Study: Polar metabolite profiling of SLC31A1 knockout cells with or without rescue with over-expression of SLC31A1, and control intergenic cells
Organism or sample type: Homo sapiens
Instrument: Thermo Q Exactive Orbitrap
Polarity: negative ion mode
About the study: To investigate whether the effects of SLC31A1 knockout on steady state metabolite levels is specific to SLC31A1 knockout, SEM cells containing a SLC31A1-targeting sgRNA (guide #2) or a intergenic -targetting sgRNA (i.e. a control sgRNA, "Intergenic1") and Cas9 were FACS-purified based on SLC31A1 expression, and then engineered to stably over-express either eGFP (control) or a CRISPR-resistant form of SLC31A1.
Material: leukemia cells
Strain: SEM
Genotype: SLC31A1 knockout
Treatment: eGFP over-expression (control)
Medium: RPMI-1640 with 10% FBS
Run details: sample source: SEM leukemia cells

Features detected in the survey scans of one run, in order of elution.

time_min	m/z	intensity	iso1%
8.92	395.063	4.3e5	-
8.92	418.112	2.6e5	-
8.93	336.062	2.6e6	-
8.93	308.067	2.3e6	-
8.93	418.009	1.6e6	17
8.93	256.096	1.2e6	13
8.93	165.032	9.8e5	-
8.93	197.022	9.0e5	-
8.93	355.058	8.2e5	19
8.93	416.947	7.3e5	-
8.93	138.986	6.7e5	-
8.93	291.053	5.3e5	-
8.93	229.986	4.9e5	-
8.93	258.985	4.4e5	-
8.93	325.059	4.4e5	-
8.93	273.041	3.7e5	-
8.93	201.802	3.6e5	-
8.93	295.048	2.9e5	-
8.93	120.999	2.7e5	-
8.94	318.096	2.5e6	13
8.94	224.996	4.3e5	-
8.95	139.985	3.2e6	-
8.95	222.999	1.4e6	-
8.95	274.038	1.0e6	-
8.95	383.064	9.3e5	-
8.95	96.977	5.6e5	-
8.95	349.039	5.4e5	-
8.95	327.057	5.3e5	-
8.95	335.079	4.5e5	-
8.95	263.058	3.0e5	-
8.95	355.034	3.0e5	-
8.97	664.119	9.1e5	39
8.97	345.068	3.4e5	-
8.98	368.088	3.6e6	-
8.98	165.033	1.5e6	-
8.98	422.144	1.0e6	15
8.98	137.007	7.3e5	-
8.98	211.001	6.5e5	-
8.98	446.021	4.1e5	-
8.98	296.888	3.5e5	-
8.98	399.095	3.3e5	-
8.98	165.096	3.2e5	-
8.98	154.996	3.2e5	-
8.98	213.006	3.2e5	-
8.98	519.102	3.1e5	-
8.98	663.152	2.9e5	-
8.98	164.983	2.7e5	-
8.98	254.078	2.6e5	-
8.98	387.024	2.6e5	-
8.98	280.029	2.6e5	-
9.00	339.096	1.7e6	-
9.00	170.008	1.4e6	-
9.00	339.091	1.3e6	-
9.00	138.015	1.3e6	-
9.00	422.040	1.1e6	19
9.00	331.088	1.1e6	-
9.00	142.014	5.5e5	-
9.00	339.046	5.4e5	-
9.00	338.100	4.5e5	-
9.00	84.770	4.3e5	-
9.00	121.012	3.6e5	-
9.00	338.095	3.5e5	-
9.00	226.018	3.4e5	-
9.00	397.079	3.1e5	-
9.00	86.025	2.9e5	-
9.00	311.068	2.6e5	-
9.03	169.016	2.4e6	-
9.03	187.022	1.4e6	-
9.03	512.992	1.4e6	21
9.03	367.069	1.2e6	12
9.03	264.041	1.1e6	10
9.03	373.045	8.9e5	-
9.03	92.048	8.8e5	-
9.03	190.040	7.6e5	-
9.03	443.048	7.2e5	-
9.03	366.073	3.6e5	-
9.03	442.052	3.2e5	-
9.03	685.134	3.1e5	-
9.06	790.938	1.9e6	-
9.06	394.987	9.6e5	-
9.06	138.986	8.1e5	-
9.06	100.986	7.3e5	-
9.06	276.987	6.2e5	-
9.06	229.986	5.3e5	-
9.06	416.947	5.3e5	-
9.06	263.022	5.0e5	-
9.06	167.005	3.8e5	-
9.06	110.991	3.4e5	-
9.06	333.019	2.9e5	-
9.06	227.202	2.6e5	-
9.08	381.085	1.0e6	-
9.08	366.085	8.1e5	15
9.08	353.090	6.7e5	-
9.08	328.014	3.0e5	-
9.10	336.074	4.5e5	-
9.11	297.883	2.9e6	11
9.11	346.992	1.7e6	12
9.11	486.977	8.5e5	18
9.11	377.054	7.7e5	13
9.11	355.918	7.4e5	16
9.11	335.062	5.8e5	-
9.11	279.016	3.7e5	-
9.11	198.934	3.7e5	-
9.11	348.025	3.3e5	-
9.11	197.977	3.1e5	-
9.11	365.002	2.9e5	-
9.11	293.052	2.6e5	-
9.13	345.995	3.7e5	-
9.14	114.056	1.3e6	-
9.14	472.064	9.8e5	12
9.14	141.980	6.5e5	-
9.14	166.054	5.7e5	-
9.14	240.001	5.0e5	-
9.16	309.916	8.5e5	-
9.16	192.051	7.4e5	-
9.16	625.950	4.6e5	36
9.16	168.984	4.2e5	-
9.16	359.975	2.7e5	-
9.18	360.971	1.0e6	-
9.19	342.960	7.4e5	-
9.19	235.046	6.6e5	-
9.21	282.994	5.9e5	-
9.22	168.043	3.0e6	-
9.22	123.902	1.4e6	-
9.22	264.983	6.9e5	-
9.22	263.041	5.3e5	-
9.22	125.900	5.0e5	-
9.22	125.007	2.9e5	-
9.22	216.992	2.6e5	-
9.24	727.045	4.7e5	-
9.24	430.997	3.3e5	-
9.24	123.056	3.1e5	-
9.24	313.113	3.0e5	-
9.24	169.025	2.7e5	-
9.27	321.080	2.7e6	12
9.27	244.046	5.3e5	-
9.27	119.035	4.1e5	-
9.27	333.058	4.1e5	-
9.27	241.012	3.6e5	-
9.27	188.020	2.9e5	-
9.30	127.051	3.3e6	5
9.30	199.036	1.7e6	-
9.30	167.044	1.4e6	-
9.30	245.078	5.1e5	-
9.30	698.080	3.9e5	28
9.32	394.944	4.4e5	-
9.32	234.062	2.7e5	-
9.32	80.965	1.5e6	-
9.32	165.019	1.2e6	-
9.32	217.046	9.6e5	-
9.32	292.059	6.4e5	-
9.32	109.041	4.2e5	-
9.32	215.067	4.1e5	-
9.32	197.978	3.8e5	-
9.32	331.051	3.8e5	-
9.32	112.999	3.5e5	-
9.32	173.045	3.0e5	-
9.32	125.036	2.6e5	-
9.34	296.056	5.0e5	-
9.34	372.971	4.1e5	-
9.34	321.028	2.6e5	-
9.35	130.999	2.4e6	-
9.35	457.090	1.3e6	-
9.35	541.058	1.0e6	20
9.35	787.117	8.3e5	33
9.35	252.983	7.8e5	-
9.35	141.019	6.6e5	-
9.35	121.029	6.2e5	-
9.35	157.014	6.1e5	-
9.35	124.002	4.3e5	-
9.35	215.020	4.2e5	-
9.35	478.069	4.1e5	8
9.35	199.025	3.4e5	-
9.35	146.059	3.2e5	-
9.35	201.052	2.7e5	-
9.38	214.049	8.3e5	-
9.38	224.024	7.1e5	-
9.38	123.009	5.7e5	-
9.38	459.091	5.0e5	-
9.38	124.011	4.3e5	-
9.38	194.013	3.4e5	-
9.38	124.014	3.0e5	-
9.40	271.004	2.6e6	5
9.40	113.036	2.6e6	-
9.40	125.007	1.0e6	-
9.40	164.000	6.1e5	-
9.40	257.078	6.0e5	18
9.40	279.053	4.6e5	-
9.40	94.982	4.3e5	-
9.40	79.957	3.7e5	-
9.40	259.057	3.3e5	-
9.40	258.985	3.2e5	-
9.40	229.986	3.1e5	-
9.40	181.025	3.0e5	-
9.40	521.034	2.6e5	-
9.42	249.022	1.7e6	-
9.42	499.052	3.1e5	-
9.43	76.970	3.0e6	-
9.43	95.980	2.0e6	-
9.43	96.977	1.5e6	-
9.43	409.099	1.2e6	18
9.43	458.081	6.4e5	-
9.43	203.020	6.1e5	-
9.43	519.980	5.4e5	28
9.43	197.057	3.1e5	-
9.43	418.001	3.0e5	-
9.43	349.078	2.9e5	-
9.43	332.976	2.6e5	-
9.45	303.036	4.5e5	-
9.46	222.043	9.8e5	-
9.46	297.973	3.7e5	-
9.48	231.062	3.2e6	11
9.48	114.020	1.5e6	-
9.48	187.025	1.2e6	-
9.48	314.966	7.6e5	-
9.48	153.028	6.0e5	-
9.48	278.043	5.7e5	-
9.48	245.030	5.1e5	15
9.48	344.976	3.7e5	7
9.48	412.032	3.1e5	-
9.50	682.129	5.5e5	24
9.51	366.988	1.2e6	18
9.51	121.041	8.7e5	-
9.51	302.099	8.2e5	-
9.51	236.988	6.4e5	-
9.51	186.004	6.2e5	-
9.51	287.982	5.3e5	-
9.51	471.106	4.6e5	7
9.51	262.076	4.5e5	-
9.51	314.052	4.1e5	-
9.51	265.019	3.9e5	-
9.51	96.985	3.3e5	-
9.51	386.088	3.1e5	-
9.51	169.014	2.7e5	-
9.54	195.051	1.3e6	-
9.54	170.046	8.8e5	-
9.54	144.067	8.3e5	-
9.54	99.045	3.2e5	-
9.56	172.958	2.6e6	-
9.56	154.947	7.3e5	-
9.56	232.925	5.1e5	-
9.56	125.900	4.0e5	-
9.56	111.020	2.9e5	-
9.56	416.947	2.7e5	-
9.59	116.929	1.2e6	-
9.59	277.943	9.6e5	10
9.62	272.883	1.9e6	-
9.62	198.954	5.8e5	-
9.62	192.911	3.7e5	-
9.62	273.883	3.5e5	-
9.62	336.020	3.2e5	-
9.62	382.024	2.7e5	-
9.62	258.921	2.7e5	-
9.64	494.891	5.1e5	28
9.64	563.986	7.2e5	-
9.64	196.903	2.9e5	-
9.67	195.906	1.1e6	-
9.67	329.902	1.0e6	17
9.67	460.961	9.9e5	16
9.67	175.025	9.9e5	-
9.67	183.013	7.4e5	-
9.67	625.950	7.1e5	38
9.67	279.036	6.0e5	-
9.67	403.942	3.3e5	-
9.67	80.012	3.1e5	-
9.67	153.990	3.0e5	-
9.67	460.031	2.6e5	38
9.69	444.966	3.7e5	-
9.69	390.982	3.0e5	-
9.70	76.970	2.4e6	-
9.70	243.062	2.0e6	-
9.70	185.987	1.3e6	-
9.70	177.040	7.8e5	-
9.70	562.056	7.7e5	21
9.70	226.036	5.9e5	-
9.70	197.978	4.9e5	-
9.70	261.025	3.9e5	-
9.70	193.035	3.6e5	-
9.70	125.900	3.1e5	-
9.72	247.046	1.9e6	11
9.72	189.040	2.5e6	-
9.72	160.025	1.5e6	-
9.72	263.041	1.1e6	9
9.72	309.019	8.4e5	15
9.72	219.051	5.6e5	-
9.72	246.043	4.9e5	-
9.72	235.046	4.3e5	-
9.72	171.030	4.3e5	-
9.72	215.067	4.1e5	-
9.72	154.996	3.9e5	-
9.72	220.046	3.4e5	-
9.72	313.061	3.0e5	-
9.72	273.025	2.9e5	-
9.72	200.986	2.7e5	-
9.72	192.023	2.6e5	-
9.72	339.057	2.6e5	-
9.75	233.030	2.5e6	10
9.75	321.046	1.4e6	10
9.75	229.959	9.4e5	-
9.75	535.028	9.4e5	29
9.75	213.052	8.2e5	-
9.75	396.998	7.9e5	20
9.75	272.041	5.4e5	-
9.75	459.906	5.2e5	-
9.75	197.979	4.8e5	-
9.75	245.078	4.0e5	-
9.75	259.046	3.9e5	-
9.75	248.041	3.5e5	-
9.75	153.031	3.5e5	-
9.75	383.084	3.3e5	-
9.75	204.051	3.3e5	-
9.75	153.991	3.0e5	-
9.75	139.015	2.9e5	-
9.75	294.994	2.7e5	-
9.75	103.999	2.7e5	-
9.77	250.093	3.1e5	-
9.78	259.057	1.2e6	14
9.78	245.971	1.2e6	-
9.78	185.969	5.2e5	-
9.78	305.051	5.1e5	-
9.78	199.036	4.6e5	-
9.78	232.046	4.0e5	-
9.78	234.062	3.0e5	-
9.78	202.072	2.7e5	-
9.80	297.912	3.3e6	14
9.80	183.971	1.2e6	-
9.80	174.031	1.0e6	-
9.80	130.087	5.8e5	-
9.80	172.025	5.2e5	-
9.80	172.061	5.0e5	-
9.80	146.034	4.0e5	-
9.80	77.029	3.8e5	-
9.80	152.035	2.9e5	-
9.80	230.067	2.6e5	-
9.83	458.903	3.1e6	-
9.83	146.040	3.1e6	-
9.83	114.056	1.4e6	-
9.83	246.062	1.2e6	-
9.83	197.983	9.9e5	-
9.83	220.032	9.9e5	-
9.83	136.040	7.1e5	-
9.83	217.029	6.7e5	-
9.83	108.043	5.8e5	-
9.83	146.091	5.1e5	-
9.83	107.067	4.5e5	-
9.83	201.981	4.4e5	-
9.83	228.051	4.3e5	-
9.83	128.030	3.9e5	-
9.83	276.053	3.9e5	-
9.83	159.030	3.3e5	-
9.83	257.091	3.1e5	-
9.83	280.067	2.9e5	-
9.83	316.068	2.9e5	-
9.83	278.052	2.7e5	-
9.86	78.959	3.2e6	-
9.86	280.036	2.7e6	7
9.86	218.035	2.6e6	-
9.86	286.919	2.3e6	12
9.86	147.043	1.8e6	-
9.86	460.901	1.6e6	20
9.86	351.094	1.3e6	-
9.86	95.962	1.1e6	-
9.86	245.062	1.0e6	-
9.86	397.115	1.0e6	6
9.86	427.126	6.0e5	-
9.86	184.002	4.5e5	-
9.86	278.046	4.3e5	-
9.86	842.297	3.7e5	-
9.86	174.102	3.5e5	-
9.86	159.041	3.3e5	-
9.86	173.980	3.2e5	-
9.86	367.068	2.8e5	-
9.86	118.951	2.7e5	-
9.88	337.094	1.1e6	4
9.88	659.232	6.9e5	19
9.88	323.062	4.7e5	-
9.88	228.064	4.0e5	-
9.88	114.020	3.3e6	-
9.88	122.985	2.9e6	-
9.88	156.030	2.3e6	-
9.88	146.039	1.7e6	-
9.88	152.012	1.6e6	-
9.88	695.245	9.5e5	23
9.88	112.040	9.2e5	-
9.88	175.038	8.1e5	-
9.88	146.093	8.0e5	-
9.88	131.054	7.0e5	-
9.88	306.065	6.4e5	-
9.88	146.036	5.8e5	-
9.88	331.056	5.7e5	-
9.88	186.026	5.2e5	-
9.88	167.035	5.1e5	-
9.88	548.192	5.0e5	9
9.88	257.042	4.9e5	-
9.88	162.041	4.8e5	-
9.88	681.214	4.4e5	17
9.88	534.161	4.3e5	-
9.88	365.125	3.9e5	7
9.88	200.069	3.8e5	-
9.88	174.947	3.1e5	-
